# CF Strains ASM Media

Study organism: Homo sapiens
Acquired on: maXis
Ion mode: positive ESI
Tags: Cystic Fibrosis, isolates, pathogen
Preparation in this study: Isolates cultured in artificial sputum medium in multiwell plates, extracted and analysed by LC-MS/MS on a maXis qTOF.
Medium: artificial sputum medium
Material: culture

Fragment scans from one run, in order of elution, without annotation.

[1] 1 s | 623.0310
125.990, int 74 / 185.959, int 36 / 245.938, int 49 / 248.919, int 49 / 267.940, int 61 / 283.997, int 35 / 289.947, int 125 / 290.927, int 42 / 309.951, int 49 / 331.955, int 164 / 334.924, int 67 / 351.959, int 109 / 353.956, int 67 / 371.969, int 41 / 373.960, int 87 / 391.972, int 111 / 393.969, int 188 / 394.022, int 46 / 395.963, int 70 / 397.961, int 59 / 413.980, int 69 / 415.971, int 69 / 455.992, int 137 / 457.984, int 75 / 475.997, int 186 / 477.991, int 331 / 478.975, int 56 / 540.005, int 865 / 541.009, int 38 / 558.014, int 325 / 559.018, int 122 / 560.001, int 49 / 561.416, int 40 / 580.218, int 36 / 602.029, int 62 / 623.032, int 999

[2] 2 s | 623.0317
123.011, int 52 / 125.989, int 55 / 167.999, int 41 / 206.973, int 58 / 247.934, int 76 / 250.916, int 63 / 250.975, int 44 / 286.774, int 43 / 287.953, int 52 / 289.942, int 59 / 290.926, int 62 / 291.940, int 45 / 292.924, int 112 / 331.953, int 107 / 351.962, int 61 / 352.947, int 41 / 353.950, int 76 / 371.969, int 42 / 373.962, int 70 / 393.974, int 219 / 395.973, int 96 / 399.687, int 42 / 413.980, int 150 / 415.049, int 66 / 415.971, int 169 / 455.987, int 344 / 457.979, int 95 / 475.990, int 232 / 477.989, int 470 / 478.993, int 77 / 521.868, int 41 / 540.006, int 985 / 541.011, int 237 / 558.016, int 530 / 602.016, int 60 / 623.032, int 999

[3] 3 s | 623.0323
167.999, int 66 / 204.980, int 49 / 226.976, int 60 / 227.984, int 70 / 246.915, int 47 / 267.941, int 63 / 269.936, int 90 / 274.931, int 70 / 287.948, int 47 / 289.944, int 111 / 290.928, int 68 / 292.921, int 74 / 331.956, int 129 / 336.947, int 53 / 347.967, int 50 / 349.963, int 77 / 351.962, int 78 / 352.021, int 51 / 353.950, int 57 / 391.977, int 83 / 393.970, int 185 / 394.973, int 50 / 395.969, int 63 / 411.975, int 56 / 413.979, int 151 / 415.972, int 87 / 455.989, int 172 / 456.989, int 69 / 475.991, int 202 / 477.988, int 431 / 478.989, int 87 / 540.007, int 878 / 541.006, int 167 / 558.017, int 351 / 559.019, int 53 / 623.032, int 999

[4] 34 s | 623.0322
125.987, int 55 / 204.967, int 60 / 250.905, int 44 / 274.930, int 61 / 287.947, int 103 / 290.927, int 79 / 291.934, int 52 / 311.945, int 48 / 331.954, int 140 / 333.952, int 49 / 349.963, int 49 / 351.958, int 107 / 352.944, int 75 / 353.956, int 55 / 371.966, int 47 / 372.973, int 48 / 373.968, int 62 / 391.974, int 70 / 393.972, int 150 / 411.974, int 73 / 413.975, int 138 / 415.970, int 162 / 455.986, int 170 / 457.983, int 83 / 458.082, int 48 / 475.990, int 179 / 477.990, int 435 / 478.987, int 49 / 496.001, int 45 / 536.284, int 43 / 540.007, int 832 / 541.005, int 127 / 542.014, int 54 / 558.016, int 260 / 559.024, int 72 / 623.032, int 999

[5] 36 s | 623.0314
123.998, int 58 / 205.983, int 34 / 243.941, int 38 / 248.978, int 36 / 271.930, int 41 / 274.931, int 38 / 287.946, int 50 / 290.926, int 54 / 291.941, int 45 / 292.922, int 37 / 329.957, int 81 / 331.955, int 90 / 333.952, int 65 / 334.957, int 41 / 351.962, int 66 / 352.946, int 36 / 353.956, int 48 / 371.957, int 38 / 373.965, int 59 / 384.323, int 31 / 393.971, int 137 / 395.966, int 61 / 413.973, int 119 / 415.191, int 30 / 415.973, int 112 / 416.977, int 109 / 455.989, int 226 / 457.977, int 33 / 475.994, int 247 / 477.991, int 167 / 539.175, int 36 / 540.006, int 813 / 541.012, int 76 / 558.016, int 271 / 559.020, int 84 / 623.033, int 999

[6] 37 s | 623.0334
148.069, int 48 / 168.005, int 51 / 248.985, int 53 / 267.940, int 90 / 285.951, int 50 / 290.928, int 85 / 292.925, int 55 / 292.950, int 51 / 308.943, int 63 / 311.947, int 46 / 316.939, int 51 / 329.961, int 86 / 331.953, int 203 / 333.948, int 48 / 351.958, int 66 / 352.941, int 68 / 353.957, int 97 / 354.944, int 44 / 371.968, int 45 / 373.967, int 64 / 393.969, int 216 / 413.980, int 106 / 415.974, int 62 / 455.988, int 233 / 457.985, int 93 / 475.993, int 174 / 477.989, int 394 / 478.999, int 97 / 520.002, int 44 / 540.006, int 987 / 541.006, int 89 / 558.016, int 356 / 559.026, int 67 / 602.023, int 67 / 619.087, int 50 / 623.032, int 999

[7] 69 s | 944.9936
171.026, int 340 / 410.877, int 446 / 535.130, int 510 / 587.365, int 446 / 622.053, int 319 / 638.863, int 266 / 678.655, int 691 / 703.686, int 372 / 716.787, int 404 / 718.758, int 255 / 735.735, int 542 / 738.730, int 383 / 780.840, int 340 / 781.340, int 425 / 811.016, int 425 / 944.984, int 999

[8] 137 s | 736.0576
115.031, int 147 / 231.993, int 112 / 236.995, int 93 / 310.661, int 61 / 405.867, int 105 / 445.932, int 72 / 487.874, int 114 / 494.031, int 140 / 506.668, int 63 / 508.988, int 98 / 510.815, int 75 / 534.895, int 77 / 542.165, int 82 / 549.023, int 156 / 552.914, int 88 / 586.787, int 75 / 599.855, int 123 / 622.037, int 130 / 639.773, int 82 / 643.938, int 91 / 644.014, int 999 / 644.775, int 61 / 645.008, int 109 / 646.060, int 54 / 646.376, int 61 / 646.750, int 58 / 648.187, int 58 / 648.511, int 102 / 664.657, int 61 / 720.837, int 123

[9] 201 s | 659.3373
151.088, int 113 / 185.090, int 117 / 201.113, int 99 / 203.074, int 133 / 215.135, int 93 / 217.134, int 315 / 238.116, int 113 / 244.132, int 107 / 245.112, int 999 / 246.119, int 129 / 247.135, int 99 / 264.133, int 109 / 268.162, int 192 / 269.132, int 109 / 269.171, int 125 / 318.136, int 97 / 342.188, int 117 / 343.167, int 97 / 358.160, int 99 / 374.188, int 103 / 382.229, int 97 / 383.151, int 109 / 387.236, int 113 / 389.162, int 123 / 392.180, int 133 / 398.218, int 97 / 411.949, int 105 / 414.223, int 109 / 415.223, int 95 / 446.860, int 129 / 448.900, int 117 / 473.219, int 234 / 481.536, int 131 / 549.968, int 111 / 556.275, int 99 / 656.864, int 137

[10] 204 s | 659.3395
120.076, int 356 / 124.127, int 154 / 141.104, int 151 / 148.061, int 183 / 171.112, int 173 / 173.133, int 164 / 199.111, int 161 / 228.134, int 192 / 228.933, int 180 / 230.120, int 167 / 245.115, int 999 / 246.125, int 170 / 271.963, int 158 / 273.165, int 183 / 307.000, int 164 / 312.957, int 151 / 313.097, int 211 / 316.168, int 158 / 345.214, int 164 / 360.183, int 170 / 361.195, int 337 / 374.208, int 167 / 382.797, int 170 / 401.211, int 186 / 415.231, int 173 / 426.166, int 167 / 442.262, int 148 / 456.764, int 164 / 456.985, int 161 / 478.888, int 154 / 489.230, int 170 / 490.237, int 195 / 523.176, int 221 / 546.882, int 180 / 594.260, int 164 / 659.347, int 154

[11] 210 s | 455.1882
63.889, int 103 / 84.089, int 98 / 86.095, int 155 / 96.042, int 145 / 108.051, int 143 / 115.084, int 174 / 125.034, int 134 / 136.075, int 138 / 154.993, int 106 / 159.083, int 134 / 162.124, int 103 / 169.100, int 94 / 185.100, int 134 / 196.129, int 98 / 207.987, int 98 / 221.133, int 141 / 227.105, int 108 / 228.113, int 110 / 239.088, int 999 / 240.028, int 108 / 240.095, int 148 / 244.088, int 103 / 245.049, int 96 / 246.133, int 160 / 247.113, int 136 / 248.832, int 103 / 271.056, int 96 / 298.203, int 98 / 303.066, int 124 / 318.921, int 115 / 360.066, int 129 / 373.228, int 108 / 400.272, int 96 / 422.195, int 129 / 425.207, int 96 / 438.233, int 91

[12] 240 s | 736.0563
90.962, int 81 / 115.033, int 88 / 136.077, int 50 / 155.077, int 74 / 177.089, int 57 / 183.139, int 74 / 199.173, int 70 / 212.099, int 51 / 213.123, int 135 / 214.121, int 56 / 219.233, int 81 / 227.171, int 61 / 228.978, int 70 / 243.024, int 123 / 243.855, int 59 / 285.157, int 56 / 326.211, int 65 / 379.065, int 78 / 390.992, int 57 / 391.405, int 66 / 411.263, int 60 / 426.983, int 50 / 484.721, int 59 / 492.847, int 61 / 530.266, int 57 / 545.948, int 61 / 547.161, int 56 / 554.883, int 60 / 569.304, int 68 / 576.947, int 51 / 644.010, int 999 / 645.012, int 82 / 648.723, int 63 / 676.320, int 56 / 692.059, int 68 / 715.876, int 61

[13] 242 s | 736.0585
115.035, int 83 / 131.007, int 116 / 142.073, int 101 / 195.106, int 95 / 207.097, int 84 / 213.119, int 89 / 227.009, int 68 / 229.159, int 98 / 306.164, int 66 / 341.181, int 147 / 377.182, int 89 / 409.097, int 81 / 420.730, int 63 / 491.101, int 80 / 512.276, int 83 / 513.982, int 83 / 528.030, int 78 / 540.666, int 90 / 562.905, int 95 / 572.991, int 63 / 573.305, int 96 / 586.868, int 74 / 587.023, int 71 / 587.899, int 69 / 596.529, int 78 / 598.312, int 71 / 620.101, int 110 / 624.718, int 96 / 641.589, int 95 / 644.014, int 999 / 644.109, int 78 / 644.184, int 90 / 645.012, int 210 / 659.149, int 66 / 681.302, int 89 / 696.952, int 75

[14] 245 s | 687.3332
86.093, int 186 / 175.090, int 142 / 183.148, int 134 / 189.081, int 110 / 201.139, int 94 / 217.080, int 90 / 220.146, int 104 / 223.962, int 102 / 229.156, int 999 / 230.157, int 196 / 231.101, int 97 / 231.157, int 110 / 280.790, int 90 / 288.119, int 89 / 304.844, int 102 / 309.142, int 110 / 325.186, int 115 / 343.196, int 167 / 354.165, int 95 / 385.174, int 97 / 394.256, int 100 / 423.221, int 92 / 440.251, int 512 / 441.258, int 110 / 462.795, int 92 / 474.180, int 90 / 517.906, int 105 / 527.578, int 117 / 534.222, int 149 / 551.263, int 92 / 553.325, int 99 / 586.266, int 97 / 587.345, int 104 / 619.271, int 117 / 642.541, int 112 / 678.814, int 119

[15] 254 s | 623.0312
128.995, int 58 / 139.003, int 46 / 153.059, int 45 / 168.803, int 53 / 203.981, int 74 / 204.973, int 79 / 287.936, int 55 / 288.932, int 48 / 289.942, int 73 / 299.898, int 47 / 308.967, int 46 / 310.942, int 63 / 310.987, int 52 / 311.944, int 57 / 331.951, int 93 / 333.954, int 83 / 351.959, int 98 / 373.961, int 71 / 391.985, int 47 / 393.972, int 226 / 394.979, int 51 / 395.972, int 57 / 413.978, int 132 / 414.964, int 104 / 415.973, int 104 / 455.988, int 237 / 475.996, int 153 / 477.990, int 354 / 495.996, int 48 / 540.007, int 899 / 541.008, int 58 / 542.022, int 83 / 557.762, int 64 / 558.017, int 361 / 602.026, int 55 / 623.032, int 999

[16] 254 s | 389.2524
84.078, int 621 / 102.103, int 524 / 123.112, int 572 / 131.001, int 543 / 132.981, int 427 / 136.047, int 562 / 141.092, int 398 / 143.087, int 660 / 145.048, int 407 / 149.021, int 999 / 151.100, int 737 / 158.014, int 524 / 160.065, int 475 / 166.091, int 398 / 166.969, int 524 / 167.028, int 475 / 172.785, int 465 / 181.087, int 427 / 186.140, int 650 / 203.111, int 592 / 216.127, int 592 / 219.018, int 407 / 224.926, int 417 / 225.040, int 417 / 247.110, int 446 / 251.983, int 495 / 257.989, int 504 / 271.957, int 631 / 278.957, int 446 / 290.042, int 854 / 294.162, int 446 / 296.007, int 679 / 296.999, int 456 / 355.037, int 475 / 360.013, int 446 / 372.172, int 465

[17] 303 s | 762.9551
175.095, int 150 / 184.082, int 138 / 274.886, int 126 / 295.186, int 167 / 475.180, int 173 / 527.044, int 165 / 541.919, int 120 / 555.403, int 144 / 560.936, int 167 / 576.861, int 165 / 577.855, int 156 / 578.878, int 135 / 579.868, int 150 / 584.881, int 153 / 590.317, int 120 / 596.852, int 156 / 598.862, int 129 / 612.893, int 370 / 614.880, int 999 / 615.861, int 138 / 616.874, int 191 / 632.892, int 270 / 634.868, int 144 / 668.840, int 144 / 668.906, int 273 / 669.169, int 132 / 669.906, int 176 / 670.914, int 382 / 671.907, int 256 / 672.903, int 558 / 673.022, int 123 / 674.936, int 209 / 688.882, int 126 / 688.917, int 153 / 689.909, int 203 / 690.914, int 126

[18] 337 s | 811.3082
138.933, int 56 / 142.947, int 56 / 201.088, int 54 / 258.043, int 56 / 283.813, int 75 / 348.898, int 76 / 386.833, int 86 / 409.161, int 159 / 410.166, int 62 / 410.715, int 53 / 410.896, int 62 / 421.285, int 58 / 421.411, int 58 / 422.252, int 45 / 425.135, int 999 / 425.977, int 40 / 426.139, int 320 / 427.135, int 136 / 427.234, int 47 / 428.137, int 85 / 428.397, int 48 / 428.488, int 48 / 429.002, int 40 / 438.887, int 51 / 443.136, int 47 / 444.095, int 44 / 464.962, int 62 / 483.064, int 53 / 538.999, int 39 / 564.973, int 44 / 596.845, int 47 / 607.332, int 49 / 612.983, int 42 / 669.915, int 54 / 704.593, int 71 / 750.859, int 47

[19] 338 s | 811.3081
118.072, int 87 / 158.940, int 60 / 181.060, int 71 / 307.149, int 57 / 378.740, int 74 / 386.891, int 101 / 387.196, int 92 / 409.160, int 87 / 410.175, int 70 / 422.685, int 68 / 423.900, int 60 / 425.136, int 999 / 425.255, int 67 / 425.809, int 57 / 426.138, int 206 / 427.140, int 192 / 438.741, int 76 / 438.812, int 65 / 523.149, int 85 / 531.214, int 92 / 544.931, int 67 / 567.087, int 97 / 615.057, int 71 / 623.982, int 62 / 624.926, int 70 / 639.114, int 62 / 650.075, int 74 / 666.087, int 63 / 669.987, int 70 / 674.982, int 65 / 702.036, int 89 / 713.469, int 68 / 716.930, int 67 / 719.849, int 85 / 750.930, int 74 / 791.070, int 68

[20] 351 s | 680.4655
151.000, int 173 / 206.914, int 135 / 228.909, int 169 / 237.129, int 194 / 256.077, int 111 / 267.917, int 190 / 286.953, int 118 / 301.028, int 124 / 303.143, int 183 / 304.997, int 121 / 311.267, int 190 / 314.872, int 201 / 339.033, int 107 / 343.138, int 104 / 373.025, int 183 / 373.144, int 149 / 381.092, int 166 / 383.007, int 221 / 395.190, int 145 / 438.999, int 214 / 453.197, int 156 / 484.004, int 204 / 509.823, int 218 / 530.449, int 128 / 536.768, int 156 / 541.267, int 149 / 544.046, int 128 / 551.065, int 121 / 556.210, int 166 / 558.979, int 145 / 560.983, int 118 / 587.023, int 197 / 602.892, int 107 / 663.402, int 104 / 669.638, int 107 / 680.461, int 999

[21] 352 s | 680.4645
143.094, int 168 / 151.100, int 203 / 173.075, int 168 / 244.054, int 245 / 265.171, int 157 / 337.096, int 210 / 353.226, int 188 / 354.023, int 165 / 391.307, int 203 / 397.754, int 149 / 406.997, int 130 / 411.154, int 122 / 430.243, int 161 / 437.181, int 153 / 437.218, int 276 / 443.911, int 126 / 445.034, int 230 / 449.170, int 119 / 492.287, int 168 / 494.769, int 176 / 495.255, int 260 / 496.056, int 214 / 522.881, int 241 / 526.505, int 207 / 531.301, int 149 / 549.046, int 172 / 549.372, int 153 / 580.385, int 165 / 589.095, int 188 / 591.163, int 226 / 609.887, int 188 / 616.463, int 161 / 622.013, int 157 / 622.049, int 191 / 678.224, int 122 / 680.467, int 999

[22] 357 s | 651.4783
129.101, int 93 / 156.944, int 118 / 164.933, int 103 / 219.136, int 114 / 297.884, int 112 / 298.821, int 82 / 300.842, int 103 / 307.178, int 82 / 316.384, int 91 / 319.233, int 93 / 319.293, int 127 / 320.232, int 97 / 335.190, int 78 / 335.219, int 116 / 337.236, int 999 / 338.237, int 213 / 339.245, int 112 / 341.198, int 87 / 350.892, int 76 / 359.218, int 78 / 361.033, int 85 / 387.036, int 103 / 411.171, int 116 / 421.326, int 89 / 423.679, int 125 / 428.953, int 80 / 437.177, int 91 / 450.891, int 78 / 453.114, int 99 / 464.979, int 97 / 466.738, int 89 / 498.397, int 80 / 502.047, int 91 / 529.255, int 80 / 586.069, int 108 / 613.052, int 85

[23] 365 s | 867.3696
115.037, int 27 / 226.818, int 21 / 240.163, int 23 / 243.762, int 20 / 283.073, int 23 / 313.942, int 23 / 437.192, int 110 / 449.179, int 21 / 451.174, int 22 / 453.168, int 999 / 454.170, int 320 / 454.270, int 29 / 455.170, int 123 / 456.167, int 40 / 460.344, int 20 / 542.262, int 23 / 700.415, int 21 / 732.992, int 20 / 828.230, int 22

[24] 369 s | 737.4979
100.990, int 109 / 139.029, int 73 / 175.097, int 80 / 182.900, int 73 / 184.071, int 76 / 184.101, int 63 / 202.107, int 64 / 233.174, int 79 / 321.207, int 82 / 321.243, int 79 / 323.273, int 67 / 378.863, int 86 / 395.016, int 74 / 421.942, int 89 / 424.064, int 70 / 430.037, int 76 / 437.191, int 490 / 438.196, int 104 / 438.283, int 90 / 439.191, int 115 / 441.013, int 89 / 451.059, int 64 / 454.227, int 77 / 485.470, int 105 / 488.479, int 80 / 489.143, int 80 / 525.270, int 69 / 579.136, int 83 / 599.378, int 71 / 623.119, int 111 / 643.997, int 109 / 663.100, int 90 / 689.316, int 79 / 700.025, int 80 / 730.980, int 66 / 737.501, int 999

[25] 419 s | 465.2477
81.069, int 136 / 99.989, int 125 / 106.924, int 80 / 115.883, int 89 / 127.110, int 98 / 129.090, int 56 / 132.985, int 113 / 155.013, int 140 / 171.099, int 100 / 195.126, int 87 / 208.048, int 145 / 210.884, int 98 / 220.058, int 127 / 237.025, int 53 / 240.943, int 118 / 246.979, int 158 / 276.910, int 93 / 277.939, int 120 / 282.929, int 100 / 295.139, int 131 / 315.193, int 134 / 329.205, int 100 / 335.185, int 105 / 337.191, int 105 / 341.038, int 102 / 371.149, int 91 / 372.821, int 118 / 385.009, int 62 / 385.318, int 51 / 407.182, int 73 / 409.266, int 116 / 417.247, int 118 / 419.180, int 98 / 461.872, int 125 / 462.834, int 120 / 465.246, int 999

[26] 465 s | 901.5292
208.002, int 116 / 229.053, int 141 / 242.290, int 130 / 249.280, int 89 / 265.965, int 100 / 275.176, int 148 / 311.265, int 164 / 319.898, int 118 / 325.273, int 999 / 325.360, int 116 / 326.279, int 223 / 339.282, int 109 / 343.226, int 98 / 353.267, int 127 / 369.019, int 96 / 400.192, int 80 / 426.228, int 152 / 462.167, int 102 / 467.116, int 105 / 476.828, int 80 / 503.192, int 98 / 569.238, int 82 / 578.519, int 116 / 601.414, int 91 / 607.376, int 86 / 616.966, int 139 / 639.501, int 102 / 663.453, int 84 / 690.690, int 80 / 725.557, int 98 / 727.094, int 109 / 787.530, int 98 / 807.543, int 114 / 809.080, int 86 / 862.968, int 89 / 899.523, int 93

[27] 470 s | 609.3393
97.100, int 204 / 115.085, int 166 / 123.119, int 94 / 175.037, int 64 / 181.028, int 89 / 181.101, int 77 / 184.071, int 210 / 185.070, int 96 / 207.154, int 86 / 246.938, int 66 / 263.200, int 67 / 295.169, int 83 / 302.177, int 110 / 311.186, int 71 / 311.316, int 77 / 321.257, int 72 / 323.276, int 74 / 337.308, int 66 / 340.337, int 74 / 351.059, int 69 / 352.273, int 89 / 359.127, int 86 / 381.317, int 75 / 390.293, int 60 / 437.031, int 82 / 463.022, int 85 / 467.369, int 63 / 468.388, int 99 / 469.374, int 72 / 505.232, int 72 / 522.149, int 66 / 524.323, int 71 / 537.108, int 61 / 547.751, int 63 / 607.398, int 93 / 609.343, int 999

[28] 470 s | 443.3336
81.988, int 92 / 102.087, int 75 / 119.087, int 89 / 121.096, int 79 / 140.073, int 61 / 141.113, int 74 / 169.201, int 50 / 192.248, int 68 / 200.046, int 103 / 213.947, int 61 / 223.022, int 69 / 239.101, int 74 / 254.093, int 65 / 283.259, int 142 / 283.307, int 89 / 283.893, int 37 / 284.262, int 40 / 293.216, int 45 / 301.287, int 45 / 302.160, int 103 / 313.174, int 65 / 315.285, int 94 / 327.012, int 68 / 340.315, int 170 / 341.320, int 67 / 353.249, int 85 / 368.324, int 71 / 381.088, int 64 / 385.360, int 68 / 408.229, int 71 / 438.204, int 40 / 440.412, int 62 / 440.904, int 48 / 441.416, int 69 / 443.334, int 999

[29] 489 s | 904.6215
87.043, int 265 / 117.087, int 93 / 141.172, int 115 / 145.084, int 196 / 155.050, int 115 / 164.005, int 91 / 164.918, int 109 / 184.798, int 111 / 199.044, int 101 / 203.129, int 192 / 203.171, int 109 / 208.923, int 101 / 235.171, int 142 / 251.145, int 184 / 252.179, int 103 / 257.830, int 95 / 292.019, int 123 / 302.880, int 105 / 312.257, int 138 / 325.273, int 999 / 325.780, int 93 / 326.285, int 174 / 327.286, int 123 / 339.287, int 99 / 348.305, int 93 / 416.310, int 91 / 425.395, int 123 / 445.177, int 121 / 450.878, int 99 / 472.364, int 115 / 489.825, int 121 / 607.386, int 135 / 712.143, int 99 / 782.557, int 202 / 783.575, int 91 / 865.645, int 144

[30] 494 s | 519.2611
55.016, int 79 / 115.050, int 50 / 117.959, int 67 / 133.063, int 63 / 147.095, int 79 / 153.086, int 50 / 162.056, int 71 / 168.983, int 66 / 178.082, int 68 / 198.918, int 50 / 206.965, int 55 / 209.116, int 63 / 213.006, int 63 / 241.113, int 68 / 252.050, int 49 / 297.339, int 59 / 307.131, int 89 / 308.108, int 178 / 322.302, int 55 / 363.170, int 101 / 364.173, int 74 / 365.180, int 57 / 379.180, int 54 / 389.092, int 63 / 404.315, int 62 / 419.241, int 59 / 423.990, int 67 / 431.208, int 67 / 461.688, int 63 / 477.970, int 50 / 486.715, int 81 / 501.446, int 63 / 514.789, int 58 / 515.448, int 52 / 517.341, int 66 / 519.259, int 999

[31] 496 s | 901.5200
87.042, int 107 / 111.081, int 71 / 135.116, int 126 / 158.996, int 90 / 163.138, int 76 / 171.078, int 76 / 184.077, int 73 / 203.128, int 83 / 217.840, int 81 / 236.887, int 67 / 239.117, int 74 / 242.272, int 81 / 242.306, int 70 / 265.249, int 114 / 287.977, int 101 / 309.006, int 71 / 311.259, int 157 / 319.205, int 80 / 325.274, int 999 / 326.277, int 191 / 327.275, int 84 / 339.285, int 120 / 348.999, int 97 / 407.330, int 70 / 427.267, int 76 / 467.202, int 76 / 497.278, int 129 / 519.256, int 137 / 520.212, int 76 / 573.491, int 67 / 577.263, int 81 / 579.644, int 84 / 607.239, int 71 / 623.308, int 84 / 643.514, int 100 / 787.475, int 81

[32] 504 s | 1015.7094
87.042, int 100 / 184.069, int 119 / 198.862, int 84 / 222.872, int 103 / 225.933, int 82 / 272.951, int 78 / 295.997, int 71 / 353.260, int 102 / 353.814, int 78 / 354.274, int 71 / 358.153, int 77 / 445.232, int 64 / 492.288, int 128 / 540.297, int 94 / 544.296, int 71 / 554.032, int 96 / 591.636, int 85 / 642.279, int 68 / 681.433, int 96 / 685.433, int 999 / 686.351, int 73 / 686.437, int 709 / 686.512, int 128 / 687.440, int 73 / 688.428, int 77 / 689.656, int 71 / 695.023, int 85 / 703.444, int 66 / 728.473, int 66 / 732.670, int 64 / 781.551, int 89 / 782.563, int 125 / 783.202, int 71 / 786.533, int 77 / 898.637, int 82 / 1013.447, int 73

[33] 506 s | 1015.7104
204.096, int 82 / 239.234, int 97 / 311.264, int 69 / 313.277, int 69 / 325.267, int 80 / 339.125, int 73 / 344.767, int 71 / 351.089, int 80 / 353.262, int 64 / 353.288, int 135 / 353.821, int 121 / 354.861, int 79 / 357.138, int 99 / 376.162, int 88 / 387.158, int 68 / 427.127, int 86 / 429.299, int 104 / 505.357, int 80 / 543.364, int 126 / 605.535, int 82 / 633.693, int 68 / 654.116, int 66 / 684.352, int 90 / 685.064, int 62 / 685.236, int 108 / 685.435, int 999 / 686.440, int 296 / 687.116, int 62 / 687.257, int 73 / 687.441, int 219 / 688.443, int 97 / 691.630, int 68 / 700.399, int 90 / 718.480, int 69 / 760.488, int 99 / 783.574, int 75

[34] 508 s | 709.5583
92.076, int 56 / 111.003, int 56 / 123.121, int 48 / 184.072, int 50 / 189.007, int 65 / 189.970, int 59 / 198.108, int 38 / 208.972, int 40 / 238.223, int 58 / 239.227, int 53 / 281.834, int 52 / 302.098, int 40 / 305.247, int 51 / 308.203, int 47 / 317.191, int 40 / 325.117, int 40 / 343.208, int 49 / 350.275, int 49 / 353.159, int 46 / 353.269, int 999 / 354.075, int 59 / 354.266, int 160 / 355.265, int 49 / 356.034, int 52 / 359.169, int 47 / 369.226, int 54 / 377.310, int 53 / 379.283, int 754 / 379.870, int 40 / 380.287, int 268 / 381.298, int 95 / 419.349, int 48 / 472.255, int 48 / 535.474, int 54 / 573.419, int 51 / 707.440, int 51

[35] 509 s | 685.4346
96.985, int 78 / 107.964, int 80 / 121.104, int 102 / 125.992, int 119 / 163.024, int 89 / 173.149, int 95 / 200.970, int 102 / 210.135, int 91 / 215.123, int 102 / 245.064, int 80 / 259.066, int 84 / 303.174, int 80 / 325.282, int 110 / 325.863, int 99 / 326.274, int 93 / 328.138, int 104 / 345.291, int 86 / 353.170, int 141 / 353.267, int 999 / 354.272, int 173 / 355.266, int 231 / 380.300, int 99 / 384.195, int 121 / 427.172, int 110 / 453.274, int 84 / 455.015, int 97 / 505.000, int 91 / 510.375, int 80 / 514.303, int 104 / 542.512, int 93 / 581.358, int 113 / 587.379, int 123 / 603.444, int 99 / 649.508, int 113 / 665.458, int 100 / 685.434, int 910

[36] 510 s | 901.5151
173.049, int 70 / 181.160, int 67 / 207.999, int 76 / 219.124, int 82 / 238.005, int 80 / 251.145, int 70 / 290.086, int 83 / 311.256, int 160 / 313.273, int 126 / 325.049, int 73 / 325.273, int 999 / 326.278, int 145 / 326.340, int 86 / 337.279, int 86 / 339.297, int 129 / 351.003, int 82 / 353.270, int 95 / 379.281, int 86 / 380.285, int 71 / 466.364, int 102 / 480.316, int 82 / 485.378, int 71 / 498.244, int 98 / 511.341, int 89 / 531.040, int 68 / 568.318, int 95 / 577.573, int 73 / 600.337, int 83 / 608.371, int 96 / 609.421, int 73 / 692.629, int 82 / 725.471, int 89 / 727.572, int 77 / 757.421, int 70 / 782.559, int 71 / 838.640, int 98

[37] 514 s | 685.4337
119.089, int 99 / 123.112, int 110 / 127.884, int 80 / 147.115, int 80 / 158.122, int 89 / 184.071, int 110 / 194.069, int 92 / 209.113, int 103 / 245.064, int 97 / 247.238, int 97 / 251.050, int 106 / 252.271, int 84 / 266.254, int 91 / 311.256, int 96 / 311.308, int 101 / 326.225, int 142 / 330.132, int 104 / 342.321, int 89 / 344.048, int 110 / 353.269, int 82 / 354.277, int 89 / 368.348, int 144 / 379.281, int 86 / 398.266, int 82 / 446.171, int 89 / 479.353, int 84 / 497.260, int 89 / 547.466, int 116 / 598.244, int 84 / 609.389, int 84 / 630.450, int 86 / 665.463, int 111 / 672.382, int 84 / 682.372, int 113 / 683.441, int 91 / 685.432, int 999

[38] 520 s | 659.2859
127.060, int 110 / 144.061, int 78 / 159.081, int 73 / 227.204, int 102 / 234.081, int 87 / 246.117, int 73 / 256.118, int 68 / 264.275, int 78 / 274.082, int 79 / 282.284, int 74 / 283.233, int 68 / 295.193, int 74 / 314.199, int 84 / 332.223, int 76 / 358.152, int 71 / 380.274, int 82 / 419.092, int 118 / 426.269, int 68 / 439.205, int 95 / 449.191, int 100 / 459.274, int 89 / 460.271, int 74 / 461.466, int 74 / 465.279, int 89 / 473.336, int 113 / 495.271, int 252 / 524.523, int 87 / 525.183, int 68 / 551.323, int 149 / 583.250, int 79 / 603.150, int 86 / 609.018, int 79 / 638.300, int 173 / 639.315, int 139 / 657.595, int 74 / 659.287, int 999

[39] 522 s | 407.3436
87.044, int 93 / 89.057, int 74 / 97.112, int 111 / 117.931, int 96 / 137.130, int 74 / 155.984, int 74 / 176.154, int 72 / 184.074, int 356 / 185.079, int 103 / 231.209, int 77 / 254.222, int 98 / 257.265, int 58 / 264.270, int 154 / 265.273, int 114 / 266.280, int 80 / 268.995, int 85 / 277.254, int 69 / 278.148, int 42 / 285.130, int 71 / 298.739, int 51 / 300.194, int 42 / 319.247, int 53 / 391.311, int 69 / 404.291, int 55 / 404.323, int 43 / 405.298, int 155 / 407.341, int 999

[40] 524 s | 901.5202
163.080, int 121 / 177.163, int 177 / 184.073, int 192 / 203.125, int 123 / 209.113, int 112 / 218.762, int 110 / 261.166, int 102 / 264.272, int 102 / 311.256, int 231 / 318.995, int 110 / 323.931, int 93 / 325.272, int 999 / 325.321, int 91 / 326.270, int 288 / 327.210, int 115 / 338.283, int 99 / 339.293, int 99 / 340.293, int 136 / 385.068, int 156 / 404.307, int 117 / 405.294, int 125 / 437.326, int 106 / 465.356, int 93 / 497.377, int 95 / 574.481, int 104 / 576.522, int 156 / 644.038, int 106 / 644.336, int 104 / 655.281, int 93 / 663.438, int 99 / 757.021, int 93 / 757.549, int 110 / 759.183, int 99 / 781.533, int 106 / 783.556, int 97 / 881.567, int 110
